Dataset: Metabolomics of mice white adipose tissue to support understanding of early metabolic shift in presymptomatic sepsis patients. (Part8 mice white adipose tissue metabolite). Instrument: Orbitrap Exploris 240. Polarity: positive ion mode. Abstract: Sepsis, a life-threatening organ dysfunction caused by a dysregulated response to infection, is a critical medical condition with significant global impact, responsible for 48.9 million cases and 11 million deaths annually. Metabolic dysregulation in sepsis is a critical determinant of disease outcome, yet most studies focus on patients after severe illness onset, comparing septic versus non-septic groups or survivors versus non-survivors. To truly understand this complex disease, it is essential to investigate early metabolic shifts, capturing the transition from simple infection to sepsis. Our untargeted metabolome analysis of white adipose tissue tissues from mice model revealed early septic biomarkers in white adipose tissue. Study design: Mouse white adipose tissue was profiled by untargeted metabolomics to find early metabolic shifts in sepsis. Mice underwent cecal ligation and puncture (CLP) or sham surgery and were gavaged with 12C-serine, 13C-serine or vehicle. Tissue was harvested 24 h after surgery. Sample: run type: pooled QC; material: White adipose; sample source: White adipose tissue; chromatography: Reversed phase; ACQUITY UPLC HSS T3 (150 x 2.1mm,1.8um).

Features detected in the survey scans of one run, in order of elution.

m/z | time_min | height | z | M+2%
100.112 | 5.46 | 1.3e5 | - | -
430.217 | 5.46 | 9.6e4 | - | -
296.116 | 5.46 | 8.8e4 | - | -
239.175 | 5.46 | 8.6e4 | - | -
138.128 | 5.47 | 3.3e5 | 1 | -
465.292 | 5.47 | 3.3e5 | 2 | -
288.203 | 5.47 | 2.7e5 | - | -
144.138 | 5.47 | 2.1e5 | - | -
281.113 | 5.47 | 2.0e5 | - | -
265.195 | 5.48 | 1.8e5 | - | -
340.198 | 5.48 | 1.7e5 | - | -
522.651 | 5.48 | 1.5e5 | - | -
361.198 | 5.48 | 7.0e4 | - | -
252.159 | 5.49 | 7.0e5 | 1 | -
239.149 | 5.49 | 2.3e5 | - | -
256.175 | 5.49 | 1.8e5 | - | -
414.264 | 5.49 | 1.3e5 | - | -
496.628 | 5.50 | 2.8e5 | 3 | -
806.634 | 5.50 | 1.3e5 | 3 | -
806.803 | 5.50 | 1.1e5 | 3 | -
391.997 | 5.50 | 1.1e5 | - | -
138.093 | 5.51 | 4.0e5 | - | -
744.439 | 5.51 | 4.0e5 | 2 | -
601.273 | 5.51 | 3.8e5 | - | -
446.182 | 5.51 | 2.0e5 | - | -
439.241 | 5.51 | 1.4e5 | - | -
149.961 | 5.51 | 1.1e5 | - | -
112.081 | 5.51 | 9.9e4 | - | -
691.832 | 5.51 | 9.5e4 | - | -
126.118 | 5.52 | 8.2e5 | - | -
137.087 | 5.52 | 8.1e5 | - | -
643.275 | 5.52 | 7.6e5 | - | -
175.134 | 5.52 | 6.0e5 | - | -
596.295 | 5.52 | 5.5e5 | - | -
612.264 | 5.52 | 4.5e5 | - | -
823.344 | 5.52 | 4.1e5 | - | -
801.361 | 5.52 | 4.0e5 | - | -
558.342 | 5.52 | 3.3e5 | - | -
664.172 | 5.52 | 3.2e5 | - | -
109.092 | 5.52 | 3.2e5 | - | -
128.137 | 5.52 | 3.2e5 | - | -
635.753 | 5.52 | 3.0e5 | - | -
628.234 | 5.52 | 2.9e5 | - | -
136.081 | 5.52 | 2.7e5 | - | -
291.064 | 5.52 | 2.2e5 | - | -
679.852 | 5.52 | 2.1e5 | - | -
110.098 | 5.52 | 2.1e5 | - | -
582.013 | 5.52 | 2.0e5 | 3 | -
674.239 | 5.52 | 1.9e5 | - | -
685.393 | 5.52 | 1.8e5 | - | -
400.178 | 5.52 | 1.8e5 | - | -
595.290 | 5.52 | 1.8e5 | - | -
815.396 | 5.52 | 1.7e5 | - | -
113.087 | 5.52 | 1.7e5 | - | -
665.255 | 5.52 | 1.7e5 | - | -
155.097 | 5.52 | 1.7e5 | - | -
258.089 | 5.52 | 1.6e5 | - | -
800.359 | 5.52 | 1.5e5 | - | -
687.835 | 5.52 | 1.5e5 | - | -
423.167 | 5.52 | 1.4e5 | - | -
447.189 | 5.52 | 1.4e5 | - | -
685.643 | 5.52 | 1.3e5 | - | -
442.188 | 5.52 | 1.3e5 | - | -
130.138 | 5.52 | 1.1e5 | - | -
437.162 | 5.52 | 1.1e5 | - | -
98.099 | 5.52 | 1.1e5 | - | -
315.064 | 5.52 | 8.8e4 | - | -
305.080 | 5.52 | 8.7e4 | - | -
685.143 | 5.52 | 8.0e4 | - | -
212.092 | 5.52 | 7.8e4 | - | -
231.134 | 5.52 | 7.8e4 | - | -
359.240 | 5.53 | 7.8e5 | - | -
243.097 | 5.53 | 7.0e5 | - | -
507.170 | 5.53 | 6.2e5 | 1 | -
281.053 | 5.53 | 2.8e5 | - | -
221.096 | 5.53 | 2.5e5 | - | -
195.112 | 5.53 | 2.4e5 | - | -
172.124 | 5.53 | 2.4e5 | - | -
664.249 | 5.53 | 2.2e5 | - | -
117.055 | 5.53 | 2.2e5 | - | -
81.033 | 5.53 | 1.9e5 | - | -
215.139 | 5.53 | 1.3e5 | - | -
273.055 | 5.53 | 1.2e5 | - | -
296.043 | 5.53 | 8.1e4 | - | -
469.138 | 5.53 | 7.7e4 | - | -
360.213 | 5.54 | 2.3e5 | - | -
567.877 | 5.54 | 1.8e5 | - | -
373.281 | 5.55 | 5.8e5 | - | -
209.102 | 5.55 | 4.5e5 | 1 | -
233.150 | 5.55 | 3.3e5 | - | -
227.139 | 5.55 | 1.4e5 | - | -
163.096 | 5.55 | 1.2e5 | - | -
171.113 | 5.55 | 1.1e5 | - | -
231.084 | 5.55 | 1.0e5 | - | -
408.177 | 5.55 | 8.6e4 | - | -
191.091 | 5.55 | 7.5e4 | - | -
149.060 | 5.57 | 4.7e5 | - | -
188.068 | 5.57 | 4.6e5 | - | -
266.011 | 5.57 | 3.9e5 | - | -
131.049 | 5.57 | 2.1e5 | - | -
